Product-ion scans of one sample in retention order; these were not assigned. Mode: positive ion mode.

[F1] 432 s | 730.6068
(231.1936,100)
(467.3645,77)
(713.5757,52)
(265.2883,50)
(714.5428,48)
(227.2019,44)
(415.2294,42)
(228.1318,41)
(125.0978,39)
(182.1159,39)

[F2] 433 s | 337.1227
(335.1273,100)
(125.0600,53)
(322.2047,51)
(313.2109,42)
(113.0946,40)
(143.1008,38)
(301.2895,38)
(330.2048,38)
(177.0883,36)
(205.1254,36)

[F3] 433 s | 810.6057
(806.6252,100)
(807.6150,71)
(807.4897,35)
(309.2860,34)
(807.0222,32)
(239.8765,30)
(457.1894,30)
(808.0102,30)
(253.1543,29)
(257.1366,29)

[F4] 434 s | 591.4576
(411.3627,100)
(412.3655,35)
(429.3734,15)
(413.3694,5)
(589.4299,5)
(304.2610,4)
(430.3774,4)

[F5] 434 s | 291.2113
(161.0598,100)
(179.0701,34)
(133.0635,33)
(180.0754,25)
(118.0399,15)
(103.0545,12)
(162.0620,12)
(134.0687,8)
(185.1603,6)
(122.8708,6)

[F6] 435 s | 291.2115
(161.0597,100)
(179.0690,59)
(133.0647,20)
(162.0632,19)
(180.0759,12)
(181.0802,7)
(160.9738,6)
(103.0546,6)
(118.0400,6)
(275.2732,6)

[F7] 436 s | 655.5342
(177.1118,100)
(133.0867,97)
(285.2787,77)
(221.1382,48)
(329.3057,37)
(286.2828,33)
(653.3895,29)
(459.2777,26)
(161.1165,23)
(265.1728,23)

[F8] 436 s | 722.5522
(718.5495,100)
(105.0725,80)
(720.4540,80)
(89.0596,71)
(155.0932,71)
(300.1655,71)
(365.1343,71)
(99.0436,69)
(409.2995,69)
(506.3000,69)

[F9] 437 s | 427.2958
(347.3157,100)
(151.0968,74)
(133.0866,28)
(348.3220,26)
(285.2730,11)
(141.1620,10)
(409.3534,10)
(411.1824,8)
(197.2291,7)
(349.3178,7)

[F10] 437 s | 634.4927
(311.2953,100)
(149.0987,91)
(631.5068,91)
(556.9816,82)
(367.8658,79)
(632.4229,79)
(252.1431,76)
(632.4383,74)
(232.1281,71)
(309.1917,71)

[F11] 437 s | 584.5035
(567.4472,100)
(133.0848,36)
(568.4494,34)
(283.2646,28)
(177.1136,25)
(285.2762,23)
(569.4513,18)
(141.1157,18)
(329.3031,13)
(371.2281,13)

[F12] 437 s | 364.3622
(151.0957,100)
(250.0878,82)
(232.0740,78)
(177.0672,51)
(165.0804,38)
(319.2886,34)
(117.0571,32)
(203.0804,32)
(213.1642,32)
(180.1199,31)

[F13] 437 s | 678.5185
(365.1353,100)
(311.2927,49)
(337.1023,46)
(676.9383,34)
(283.2649,32)
(640.4231,28)
(284.2629,26)
(312.2927,26)
(674.9741,25)
(121.0616,25)

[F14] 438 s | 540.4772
(523.4198,100)
(327.1974,29)
(524.4230,24)
(221.1354,13)
(177.1129,12)
(329.3016,10)
(471.2391,8)
(525.4363,8)
(133.0856,8)
(457.3519,6)

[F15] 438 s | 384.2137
(272.0689,100)
(252.0896,31)
(120.0636,31)
(102.0574,24)
(253.1005,19)
(283.7323,16)
(203.0718,16)
(273.0689,16)
(121.0594,15)
(131.0879,15)

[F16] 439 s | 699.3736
(177.0912,100)
(377.1963,94)
(337.1033,46)
(105.0333,29)
(378.2024,17)
(577.3075,17)
(133.0856,15)
(178.0922,13)
(146.0939,12)
(123.0458,11)

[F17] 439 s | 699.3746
(177.0902,100)
(377.1948,71)
(337.1047,69)
(378.1978,21)
(577.3002,19)
(178.0945,17)
(105.0337,17)
(339.2488,15)
(338.1092,12)
(111.0431,12)

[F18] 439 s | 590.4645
(227.1262,100)
(125.0934,80)
(147.0615,80)
(587.4794,77)
(158.0961,75)
(409.2191,75)
(399.2362,67)
(145.1031,65)
(189.9194,65)
(554.3569,65)

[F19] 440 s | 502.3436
(141.1136,100)
(142.1150,27)
(112.0853,15)
(499.3605,12)
(500.3010,9)
(158.9938,9)
(418.2247,9)
(439.1933,8)
(456.1878,8)
(111.0384,8)

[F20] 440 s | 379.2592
(250.0867,100)
(232.0760,25)
(251.0888,19)
(204.0799,13)
(203.0725,7)
(205.0826,5)
(233.0802,4)
(178.0773,3)

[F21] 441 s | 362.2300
(163.0751,100)
(250.0870,78)
(232.0746,70)
(105.0325,52)
(251.0916,26)
(204.0782,25)
(203.0708,20)
(164.0800,15)
(151.0959,14)
(233.0786,13)

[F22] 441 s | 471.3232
(391.3417,100)
(195.1232,41)
(392.3446,35)
(469.3113,24)
(471.3197,18)
(303.2216,9)
(196.1248,9)
(197.2232,5)
(109.0996,5)
(285.2833,5)

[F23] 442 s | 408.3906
(391.3405,100)
(195.1217,47)
(392.3430,36)
(371.2901,16)
(133.0845,15)
(251.0467,15)
(183.0776,13)
(285.2704,11)
(177.1116,9)
(393.3527,9)

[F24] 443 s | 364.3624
(151.0966,100)
(347.3146,47)
(133.0859,15)
(348.3178,14)
(152.0990,9)
(113.1326,7)
(213.2221,7)
(141.1628,7)
(285.2916,6)
(97.9977,6)

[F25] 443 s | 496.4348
(479.3926,100)
(413.3238,71)
(283.1750,64)
(414.3266,53)
(480.3951,43)
(283.2631,42)
(133.0845,23)
(177.1104,22)
(284.2704,19)
(285.2782,17)

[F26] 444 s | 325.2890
(285.2747,100)
(267.2615,41)
(286.2816,39)
(109.0653,30)
(211.1716,30)
(250.2617,30)
(306.3036,28)
(133.0865,27)
(305.8201,27)
(320.0526,27)

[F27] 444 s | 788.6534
(311.2944,100)
(231.1950,79)
(785.9975,65)
(405.3282,62)
(289.2328,48)
(785.4818,48)
(290.2408,44)
(787.0178,44)
(347.9590,41)
(777.9923,41)

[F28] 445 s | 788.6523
(231.1938,100)
(173.1536,85)
(771.5984,54)
(311.2923,52)
(777.4778,35)
(457.3251,28)
(777.9825,24)
(786.5073,24)
(257.2385,23)
(459.2958,23)

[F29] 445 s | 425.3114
(387.2437,100)
(171.1359,87)
(201.1290,72)
(147.1217,62)
(330.6781,62)
(197.1349,59)
(285.1908,59)
(169.1650,56)
(105.0704,54)
(240.2429,54)

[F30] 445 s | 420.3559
(171.1382,100)
(172.1405,16)
(339.2943,14)
(400.3271,10)
(116.0568,7)
(179.1791,7)
(417.3420,7)
(170.0946,7)
(135.1125,7)
(149.0961,7)

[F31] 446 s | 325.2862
(311.2948,100)
(310.3124,55)
(285.2801,40)
(267.2619,31)
(137.1306,17)
(292.1832,17)
(233.1955,14)
(247.2265,14)
(286.2874,14)
(218.0362,14)

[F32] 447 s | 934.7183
(283.2635,100)
(101.0281,12)
(284.2688,11)
(895.0309,10)
(559.2943,9)
(560.2874,9)
(107.0832,8)
(427.2419,8)
(850.0728,8)
(397.1868,8)

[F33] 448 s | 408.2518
(251.0471,100)
(252.0498,34)
(153.0682,11)
(175.0135,8)
(391.3304,7)
(269.0546,6)
(250.8124,5)
(182.1963,5)
(152.0591,4)
(253.0569,4)

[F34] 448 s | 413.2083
(273.0275,100)
(393.3495,32)
(295.2633,24)
(273.1712,23)
(177.0957,23)
(252.0450,20)
(175.0963,16)
(211.2318,16)
(143.0816,15)
(187.0288,15)

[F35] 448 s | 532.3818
(435.3681,100)
(452.3926,50)
(309.2780,49)
(436.3703,33)
(453.3942,25)
(141.1116,21)
(239.1496,16)
(310.2852,14)
(525.3286,11)
(522.8620,9)

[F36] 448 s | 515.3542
(435.3679,100)
(177.0913,38)
(436.3728,33)
(239.1481,31)
(133.0865,14)
(240.1689,11)
(105.0353,10)
(309.2819,10)
(219.1237,9)
(93.0700,9)

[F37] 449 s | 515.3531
(435.3661,100)
(177.0900,44)
(436.3729,34)
(239.1496,29)
(177.1130,18)
(285.2808,17)
(437.3677,12)
(241.2523,11)
(309.2787,9)
(197.2257,9)

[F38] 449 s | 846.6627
(283.2622,100)
(284.2634,15)
(457.3207,10)
(807.9933,8)
(831.5923,8)
(285.2727,8)
(343.1764,7)
(411.7564,7)
(503.3513,7)
(829.5849,7)

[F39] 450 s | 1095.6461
(559.2894,100)
(560.2919,29)
(561.2895,13)
(1093.7615,11)
(440.3388,9)
(994.6235,6)
(310.2970,5)
(445.2041,5)
(705.3591,5)
(349.0574,5)

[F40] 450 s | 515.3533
(435.3686,100)
(239.1476,45)
(515.3559,40)
(436.3705,35)
(177.0903,29)
(133.0850,25)
(124.0813,17)
(377.2060,16)
(221.1324,13)
(105.0337,12)

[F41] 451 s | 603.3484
(483.3665,100)
(441.3219,89)
(442.3286,85)
(455.3356,82)
(365.1346,74)
(499.3590,67)
(523.3529,67)
(584.4930,64)
(524.4193,50)
(524.4532,50)

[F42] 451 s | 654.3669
(637.3044,100)
(638.3090,35)
(337.0245,29)
(147.1150,20)
(581.2398,15)
(469.1211,12)
(582.2430,11)
(393.0846,10)
(639.3094,9)
(338.0263,9)

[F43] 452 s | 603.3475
(524.4496,100)
(483.3632,86)
(441.3178,74)
(142.9352,56)
(442.3290,51)
(177.1145,49)
(203.0856,38)
(265.0999,38)
(327.1995,38)
(332.1457,35)

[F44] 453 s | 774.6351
(757.5593,100)
(677.4928,87)
(758.5814,77)
(603.3170,54)
(772.5623,54)
(91.0557,52)
(247.1452,50)
(278.2234,50)
(185.1521,46)
(531.2354,46)

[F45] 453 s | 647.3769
(527.3889,100)
(528.3948,41)
(645.4124,41)
(337.1027,36)
(567.4387,30)
(567.3865,28)
(117.0930,26)
(283.1074,22)
(265.1022,22)
(153.0966,21)

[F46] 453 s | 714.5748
(283.2636,100)
(697.5070,32)
(284.2659,27)
(711.4998,18)
(712.0049,16)
(337.1026,12)
(698.5056,11)
(141.1135,9)
(221.1325,9)
(501.3785,9)

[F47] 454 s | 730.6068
(713.5422,100)
(633.4552,76)
(227.1266,47)
(714.5515,44)
(634.4606,42)
(337.1030,38)
(397.2227,38)
(343.3256,35)
(221.1343,32)
(647.3339,29)

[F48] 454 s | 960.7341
(309.2780,100)
(310.2865,16)
(943.6636,16)
(503.3697,12)
(603.3227,11)
(604.3236,11)
(466.2417,10)
(957.6592,10)
(397.1989,9)
(785.5044,9)

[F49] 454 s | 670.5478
(283.2635,100)
(589.4272,51)
(284.2686,31)
(590.4368,25)
(653.4800,16)
(545.4081,15)
(654.4932,14)
(309.1927,9)
(133.0877,8)
(591.4374,8)

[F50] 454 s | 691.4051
(571.4210,100)
(689.4909,72)
(572.4211,29)
(239.0851,24)
(680.9780,23)
(681.4818,22)
(341.7711,17)
(684.4562,17)
(142.9402,15)
(313.3075,14)

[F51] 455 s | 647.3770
(527.3916,100)
(142.9393,29)
(567.4459,24)
(528.3940,23)
(243.1219,21)
(567.3843,20)
(543.3846,19)
(239.0866,15)
(568.4780,15)
(151.0315,14)

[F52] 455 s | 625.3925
(545.4023,100)
(546.4064,27)
(283.2635,22)
(609.4577,11)
(547.4108,11)
(284.2671,8)
(540.4480,4)

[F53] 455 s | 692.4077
(571.4194,100)
(689.9952,30)
(572.4222,30)
(689.4932,24)
(142.9378,19)
(690.4894,15)
(239.0866,14)
(309.1275,14)
(680.9805,12)
(681.4830,10)

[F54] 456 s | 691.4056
(571.4188,100)
(572.4246,29)
(590.4337,21)
(689.4937,20)
(611.4741,12)
(221.0723,11)
(287.1469,11)
(687.5416,10)
(239.0887,10)
(591.4409,10)

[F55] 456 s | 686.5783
(589.4271,100)
(590.4331,29)
(571.4167,14)
(591.4370,10)
(669.5126,8)
(605.4030,8)
(239.0881,6)
(295.7077,5)
(133.0864,5)
(681.4780,5)

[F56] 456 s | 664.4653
(584.4728,100)
(585.4755,34)
(567.4478,26)
(589.4285,25)
(659.4758,13)
(658.9648,11)
(295.7009,10)
(221.1372,10)
(568.4474,9)
(586.4783,6)

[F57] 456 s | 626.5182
(545.4022,100)
(283.2636,64)
(546.4070,48)
(609.4558,37)
(133.0847,19)
(610.4546,18)
(284.2662,17)
(547.4058,12)
(624.3804,10)
(309.1845,8)

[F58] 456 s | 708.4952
(628.4987,100)
(629.5018,41)
(633.4561,41)
(365.1347,36)
(611.4721,25)
(612.4946,15)
(630.5125,11)
(705.5068,11)
(611.5245,10)
(366.1415,8)

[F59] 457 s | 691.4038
(571.4198,100)
(572.4211,40)
(590.4324,26)
(611.4730,25)
(177.1138,17)
(265.1034,15)
(591.4364,14)
(239.0868,12)
(587.4127,12)
(287.1467,12)

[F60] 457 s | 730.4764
(633.4563,100)
(634.4586,35)
(615.4470,7)
(635.4615,7)
(649.4224,5)

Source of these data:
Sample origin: Homo sapiens
Instrument: maXis
Material: skin swab
Study: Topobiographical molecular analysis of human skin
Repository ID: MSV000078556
